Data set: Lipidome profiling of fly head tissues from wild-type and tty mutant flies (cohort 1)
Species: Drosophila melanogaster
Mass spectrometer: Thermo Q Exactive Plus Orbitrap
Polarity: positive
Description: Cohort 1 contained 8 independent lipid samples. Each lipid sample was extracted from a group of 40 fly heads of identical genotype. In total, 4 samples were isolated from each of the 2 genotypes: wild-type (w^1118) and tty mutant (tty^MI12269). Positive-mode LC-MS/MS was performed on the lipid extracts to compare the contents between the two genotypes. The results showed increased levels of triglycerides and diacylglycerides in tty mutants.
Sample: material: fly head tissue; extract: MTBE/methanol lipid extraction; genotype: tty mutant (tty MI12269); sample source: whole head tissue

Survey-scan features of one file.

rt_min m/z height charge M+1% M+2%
8.08 447.915 8.4e5 - - -
8.09 432.885 2.3e6 - - -
8.09 428.891 1.6e6 - - -
8.09 434.882 1.1e6 - - -
8.09 840.567 6.0e5 - - -
8.14 365.136 1.4e6 - - -
8.14 678.442 7.6e5 1 39 -
8.14 796.541 9.8e5 1 42 12
8.14 388.212 8.0e5 - - -
8.17 344.157 1.1e6 1 10 -
8.17 329.153 6.1e5 1 26 -
8.20 343.154 5.0e6 - - -
8.20 752.515 1.5e6 1 42 -
8.20 634.416 9.4e5 1 36 7
8.21 372.311 2.8e6 1 24 3
8.21 360.180 2.1e6 1 23 -
8.21 430.259 1.6e6 - - -
8.21 444.274 8.3e5 1 28 5
8.23 708.489 2.0e6 1 39 10
8.23 590.390 9.2e5 1 31 7
8.23 416.267 8.2e5 1 19 6
8.26 460.294 1.1e6 1 22 5
8.26 504.320 8.0e5 1 25 -
8.26 336.311 6.9e5 1 20 -
8.28 664.463 2.2e6 1 36 9
8.28 546.364 7.2e5 1 30 6
8.35 620.436 2.2e6 - - -
8.38 308.279 9.9e5 - - -
8.38 422.326 8.1e5 - - -
8.38 621.440 7.8e5 1 21 6
8.38 577.414 7.0e5 - - -
8.42 576.410 2.1e6 - - -
8.43 511.224 2.0e6 - - -
8.44 398.326 7.6e6 - - -
8.46 512.228 6.6e5 - - -
8.46 597.303 6.3e5 1 33 -
8.46 399.250 4.4e6 - - -
8.46 399.329 2.0e6 1 11 -
8.46 532.384 1.8e6 1 31 5
8.46 500.371 1.2e6 1 27 -
8.51 361.222 7.6e7 1 21 2
8.51 378.248 3.0e7 1 21 -
8.51 448.327 1.1e7 1 26 4
8.51 383.204 1.0e7 1 21 -
8.51 462.342 7.0e6 1 27 -
8.51 406.280 4.8e6 1 22 3
8.51 743.418 2.9e6 1 44 11
8.51 434.311 1.7e6 1 26 -
8.51 486.355 1.1e6 - - -
8.51 399.178 1.1e6 - - -
8.51 400.254 8.6e5 - - -
8.53 488.358 1.3e6 1 33 5
8.54 522.283 7.1e5 - - -
8.59 468.308 2.0e6 1 25 -
8.59 444.332 8.0e5 - - -
8.59 344.225 6.0e5 1 18 -
8.72 426.261 2.4e6 1 22 3
8.73 424.342 1.1e7 1 28 -
8.79 476.277 1.9e6 1 25 4
8.82 494.324 6.7e6 1 27 4
8.85 516.306 6.3e5 - - -
8.90 678.254 7.7e5 1 39 -
8.93 452.277 1.1e7 1 25 3
8.93 474.259 1.3e6 1 24 3
8.96 524.298 8.3e5 1 29 6
8.97 329.159 1.3e6 1 19 -
8.99 403.232 9.6e6 1 24 3
8.99 490.337 1.7e6 1 28 4
8.99 504.353 1.2e6 1 27 6
8.99 425.214 8.3e5 1 22 -
8.99 482.324 6.4e5 - - -
9.00 400.342 1.2e7 1 26 3
9.00 448.291 6.4e5 - - -
9.09 440.277 7.2e5 - - -
9.12 520.340 7.4e6 1 29 -
9.12 542.322 8.8e5 1 30 -
9.13 304.248 2.6e6 - - -
9.24 478.293 2.2e7 1 27 4
9.24 426.358 1.6e7 1 28 4
9.24 500.274 2.5e6 1 25 4
9.41 336.326 1.7e6 1 24 3
9.42 496.340 8.9e6 - - -
9.50 497.343 2.4e6 1 16 -
9.50 518.322 1.2e6 1 26 -
9.54 476.275 3.6e6 1 25 -
9.54 353.175 1.1e6 1 26 -
9.54 907.578 7.2e5 1 55 16
9.55 454.293 3.1e7 1 24 3
9.55 370.201 4.0e6 1 24 3
9.55 375.156 8.1e5 1 27 -
9.61 529.399 6.0e6 1 29 -
9.61 551.381 8.1e5 1 32 5
9.63 522.355 5.3e6 1 30 -
9.68 544.337 6.9e5 - - -
9.69 464.292 7.9e5 - - -
9.69 450.277 7.6e5 1 28 3
9.71 352.321 1.7e6 1 23 3
9.74 487.352 8.1e5 - - -
9.76 480.308 2.7e7 1 26 4
9.76 316.178 3.9e6 1 12 1
9.77 337.156 9.5e5 1 29 4
9.79 360.232 9.7e5 - - -
9.80 315.174 1.5e7 - - -
9.80 502.290 3.3e6 1 26 4
9.83 468.309 6.4e5 - - -
9.87 428.373 1.5e6 - - -
9.89 329.269 6.1e5 1 22 -
10.16 348.232 1.7e6 1 29 4
10.17 675.261 7.9e5 1 35 6
10.18 654.332 4.0e7 1 39 8
10.18 724.410 6.0e6 1 45 -
10.18 654.833 1.1e6 1 13 -
10.18 740.432 6.9e5 - - -
10.18 710.394 6.7e5 1 41 -
10.19 683.366 1.4e6 1 22 -
10.20 637.305 2.1e7 1 38 8
10.20 738.425 6.5e6 1 44 -
10.20 659.286 4.3e6 1 36 8
10.21 682.362 3.5e6 - - -
10.21 656.809 8.4e5 2 78 -
10.21 726.416 5.9e5 - - -
10.31 524.371 1.3e6 1 28 5
10.32 429.336 6.4e5 1 31 -
10.42 440.410 1.5e6 1 32 4
10.42 503.457 6.1e5 1 34 -
10.43 482.324 6.3e6 1 26 4
10.43 504.306 1.2e6 - - -
10.57 301.214 1.8e6 1 21 2
10.57 331.284 1.3e6 1 21 2
10.57 353.266 9.3e5 - - -
10.57 313.274 7.1e5 1 22 -
10.57 621.311 6.9e5 1 38 -
10.60 327.174 1.2e6 1 25 4
10.60 315.174 8.6e5 - - -
10.73 456.405 1.2e6 1 30 5
10.88 468.345 3.8e6 1 26 -
10.88 490.327 7.9e5 - - -
10.91 473.431 1.3e6 - - -
10.92 408.309 1.4e6 1 27 -
10.92 487.447 7.3e5 1 32 5
11.07 303.230 2.8e6 1 20 2
11.08 637.305 7.0e5 1 35 -
11.11 419.237 1.7e6 - - -
11.18 431.384 1.3e6 1 27 -
11.33 972.473 1.3e6 1 67 21
11.33 986.488 9.6e5 1 61 20
11.34 930.425 1.1e6 1 60 20
11.36 902.394 7.0e6 1 60 18
11.36 885.368 5.5e6 1 59 18
11.36 907.349 2.1e6 1 57 18
11.37 389.318 6.9e5 1 29 32
11.41 310.310 2.5e6 1 20 -
11.45 359.315 2.1e6 - - -
11.45 376.342 1.2e6 1 22 3
11.45 341.305 8.2e5 1 21 -
11.46 446.363 6.4e5 1 31 -
11.50 432.332 1.5e6 1 26 3
11.50 381.297 1.0e6 - - -
11.53 395.331 1.1e6 - - -
11.53 377.320 5.8e5 - - -
11.54 484.436 2.8e6 1 34 -
11.60 311.294 1.5e6 1 22 -
11.60 872.528 7.5e5 1 51 16
11.66 310.274 1.5e6 - - -
11.69 780.481 8.5e6 1 49 -
11.69 336.326 2.8e6 1 24 3
11.69 802.463 1.8e6 1 57 14
11.72 848.528 9.6e5 - - -
11.73 468.441 1.1e6 1 33 -
11.74 492.404 2.1e6 1 34 -
11.74 436.342 1.3e6 1 27 4
11.77 413.266 1.1e6 1 28 4
11.77 479.392 1.0e6 1 16 -
11.79 391.284 1.4e7 1 26 -
11.79 478.389 3.2e6 - - -
11.80 756.481 1.6e6 1 40 -
11.80 393.297 1.4e6 1 27 3
11.83 371.315 1.6e7 1 23 -
11.83 388.342 2.7e6 1 25 3
11.83 824.528 2.5e6 - - -
11.83 416.373 1.6e6 1 26 -
11.83 472.436 1.4e6 1 31 -
11.83 807.501 1.3e6 - - -
11.83 829.483 9.6e5 1 51 -
11.87 325.310 4.0e6 1 21 3
11.87 458.420 2.5e6 1 32 -
11.87 879.498 2.1e6 1 51 14
11.87 547.472 1.9e6 - - -
11.87 858.520 1.3e6 1 30 -
11.87 825.531 1.2e6 - - -
11.87 808.505 6.2e5 1 28 6
11.88 874.543 8.4e6 1 51 15
11.91 597.487 2.8e6 1 45 10
11.91 857.517 2.5e6 - - -
11.91 548.475 7.8e5 1 21 -
11.94 445.331 1.1e6 1 35 -
11.97 732.481 8.1e5 - - -
11.98 650.475 2.1e6 1 36 9
11.98 736.512 7.0e5 1 46 12
11.98 782.496 3.1e7 1 48 13
11.98 804.478 2.4e6 - - -
12.00 332.237 1.9e6 1 26 5
12.01 805.481 1.3e6 1 19 -
12.01 605.465 8.0e5 - - -
12.04 345.336 4.6e6 1 24 3
12.04 362.362 2.5e6 1 23 -
12.04 367.318 6.8e5 1 25 -
12.04 330.221 2.2e6 - - -
12.04 312.326 7.8e5 - - -
12.08 331.225 5.8e5 1 14 -
12.09 850.543 7.4e6 1 50 15
12.09 573.487 4.7e6 1 36 9
12.09 833.517 3.1e6 1 50 14
12.09 855.499 1.4e6 1 50 -
12.10 540.426 7.5e6 1 36 -
12.10 388.378 7.1e5 1 28 -
12.10 608.428 6.6e5 1 30 -
12.13 763.531 6.8e5 - - -
12.13 371.351 6.2e5 1 29 -
12.16 312.289 2.9e6 1 23 -
12.16 369.383 8.9e5 - - -
12.17 383.399 5.1e6 1 27 5
12.18 338.341 1.5e8 1 24 3
12.18 675.676 2.3e7 1 49 12
12.18 758.496 5.9e6 1 44 -
12.18 878.565 3.8e6 - - -
12.18 881.514 2.2e6 1 51 -
12.18 840.538 8.7e5 1 54 -
12.19 321.315 1.7e6 1 25 -
12.19 762.527 1.7e6 - - -
12.19 697.657 1.6e6 1 51 14
12.21 879.568 8.0e5 1 19 -
12.22 876.559 2.4e7 1 52 -
12.22 599.503 1.0e7 1 42 -
12.22 360.323 1.0e7 1 23 3
12.22 859.532 8.2e6 1 47 -
12.22 826.543 3.2e6 1 44 -
12.22 523.299 2.0e6 1 45 10
12.22 810.520 9.8e5 1 25 -
12.22 790.522 6.1e5 1 60 -
12.22 376.297 6.0e5 - - -
12.24 676.491 3.4e6 1 39 -
12.24 809.517 2.0e6 - - -
12.24 861.539 1.2e6 - - -
12.24 601.510 1.0e6 - - -
12.24 461.366 9.1e5 - - -
12.27 460.363 3.6e6 - - -
12.27 664.491 7.5e5 1 41 10
12.28 512.467 2.1e6 1 35 -
12.28 807.497 8.4e5 - - -
12.30 784.512 4.0e7 1 47 13
12.30 549.487 3.8e6 1 36 -
12.30 806.494 1.8e6 - - -
12.30 734.496 1.6e6 1 44 11
12.30 804.538 7.6e5 1 50 -
12.31 788.543 2.5e6 1 43 13
12.36 738.528 1.9e6 1 44 -
12.36 702.506 6.8e6 1 43 11
12.36 836.536 4.4e6 - - -
12.36 816.538 2.0e6 - - -
12.37 577.510 1.2e6 - - -
12.39 817.542 9.2e5 1 31 -
12.40 852.559 1.9e7 1 49 13
12.40 575.503 1.4e7 - - -
12.40 835.533 9.3e6 - - -
12.40 857.515 1.7e6 1 54 -
12.40 837.539 1.3e6 - - -
12.40 339.326 1.0e6 1 25 -
12.40 520.436 8.4e5 - - -
12.41 631.481 3.1e6 1 38 8
12.43 419.315 1.0e7 1 29 4
12.43 576.507 5.8e6 - - -
12.43 690.507 1.6e6 1 41 10
12.43 506.420 1.4e6 1 32 6
12.44 760.512 1.2e7 1 46 12
12.44 642.893 9.7e5 2 73 -
12.44 464.373 9.1e5 1 32 -
12.46 843.557 6.3e5 - - -
12.49 830.554 1.0e6 - - -
12.49 878.575 2.6e7 1 52 15
12.49 764.543 5.5e6 1 44 11
12.49 747.517 1.4e6 1 43 11
12.49 842.554 1.1e6 - - -
12.50 601.519 1.4e7 1 42 9
12.50 861.548 1.0e7 1 50 16
12.50 883.530 1.8e6 1 49 15
12.52 688.535 1.5e6 1 45 9
12.55 570.547 7.6e5 - - -
12.56 759.587 8.9e5 - - -
12.59 353.341 1.9e6 - - -
12.59 773.533 6.2e5 - - -
12.60 786.527 3.6e7 1 48 -
12.60 678.506 1.2e7 1 41 10
12.60 728.522 1.1e7 1 46 11
12.60 790.559 3.0e6 1 47 -
12.60 778.538 2.7e6 1 48 18
12.60 522.597 9.7e5 1 38 11
12.60 866.575 8.3e5 1 45 16
12.60 828.559 5.8e5 1 53 -
12.61 716.522 3.0e6 - - -
12.61 633.496 1.3e7 1 38 8
12.61 502.446 1.1e6 - - -
12.63 474.415 1.1e7 - - -
12.63 440.381 9.5e5 - - -
12.63 551.503 8.4e5 - - -
12.63 809.513 7.6e5 - - -
12.63 589.519 6.5e5 1 38 8
12.65 717.525 1.2e6 - - -
12.65 457.388 1.0e6 1 32 -
12.66 475.419 3.2e6 - - -
12.66 439.378 2.9e6 - - -
12.66 789.536 8.4e5 - - -
12.67 806.554 9.0e5 - - -
12.68 808.509 1.4e6 - - -
12.68 818.554 1.2e6 1 46 -
12.69 774.527 1.1e6 1 46 -
12.69 398.341 5.8e5 - - -
12.71 704.522 5.9e7 1 42 10
12.71 754.538 1.7e7 1 48 13
12.71 736.491 8.7e6 1 45 13
12.71 577.519 3.6e6 1 39 10
12.71 854.575 3.4e6 1 49 12
12.71 686.475 3.3e6 1 40 10
12.71 636.460 2.4e6 1 40 10
12.71 837.549 2.0e6 1 45 -
12.71 726.504 1.3e6 1 39 -
12.71 391.397 7.3e5 1 14 -
12.74 373.367 3.9e6 1 25 3
12.74 390.394 3.1e6 - - -
12.74 340.357 3.1e6 1 23 -
12.78 762.527 8.7e6 1 48 -
12.78 764.507 6.1e5 - - -
12.78 674.475 5.8e5 1 37 -
12.79 766.559 9.4e5 1 50 15
12.81 662.475 1.8e7 1 40 9
12.81 712.491 9.4e6 1 42 -
12.81 692.522 2.4e6 1 44 12
12.81 742.537 2.2e6 1 48 11
12.81 635.512 1.9e6 1 46 11
12.81 366.373 1.8e6 1 30 -
12.81 764.533 9.7e5 1 17 -
12.81 702.551 8.8e5 1 47 -
12.81 832.569 5.8e5 - - -
12.86 863.564 3.0e6 1 51 15
12.86 714.497 9.1e5 - - -
12.87 603.535 4.4e6 1 47 11
12.87 880.591 6.4e6 1 49 15
12.87 752.520 2.9e6 1 42 -
12.87 844.569 8.1e5 - - -
12.88 730.538 1.5e8 1 45 12
12.88 780.553 3.4e7 1 50 14
12.88 568.457 2.2e6 1 41 7
12.88 554.441 1.5e6 1 36 9
12.88 696.541 6.6e5 1 47 -
12.89 500.431 8.3e6 1 33 6
12.89 465.394 8.7e5 1 34 -
12.90 811.529 6.3e5 - - -
12.92 647.512 1.6e6 1 41 -
12.92 488.431 1.3e6 - - -
12.92 802.535 5.9e5 - - -
12.93 788.543 3.3e7 1 47 13
12.93 810.525 1.2e6 - - -
12.93 700.491 1.1e6 1 46 11
12.94 768.553 7.0e5 1 58 -
12.95 718.538 1.1e7 1 43 9
12.95 677.523 5.6e6 1 40 7
12.95 690.497 4.9e6 - - -
12.95 650.475 7.3e5 1 39 -
12.98 688.491 5.2e7 1 42 -
12.99 739.510 2.4e7 - - -
12.99 760.487 1.0e6 1 47 12
13.00 659.512 1.1e7 1 42 9
13.00 691.500 8.9e5 1 8 -
13.03 738.506 5.2e7 - - -
13.03 740.513 6.3e6 1 18 -
13.03 550.628 4.5e6 1 44 -
13.03 447.347 3.0e6 1 28 6
13.03 710.473 8.9e5 - - -
13.03 760.565 6.4e5 - - -
13.04 756.553 1.6e8 1 48 13
13.04 778.535 2.3e6 1 50 -
13.04 425.362 6.1e5 1 30 -
13.07 716.567 1.6e7 1 44 10
13.07 676.491 5.0e6 1 38 -
13.07 759.562 3.7e6 - - -
13.07 698.556 3.2e6 1 47 13
13.07 726.507 6.0e5 1 52 -
13.07 830.590 5.9e5 1 48 -
13.10 706.538 2.8e7 1 45 -
13.10 526.447 2.9e6 1 37 -
13.13 744.553 1.7e7 1 45 12
13.13 738.646 3.2e6 - - -
13.13 708.545 2.8e6 - - -
13.15 736.488 1.8e6 - - -
13.16 379.336 8.6e5 - - -
13.17 683.509 8.9e5 1 36 -
13.18 782.569 1.9e8 1 49 14
13.18 661.528 5.5e7 1 40 8
13.18 514.447 1.8e6 1 36 -
13.18 739.650 1.4e6 1 35 -
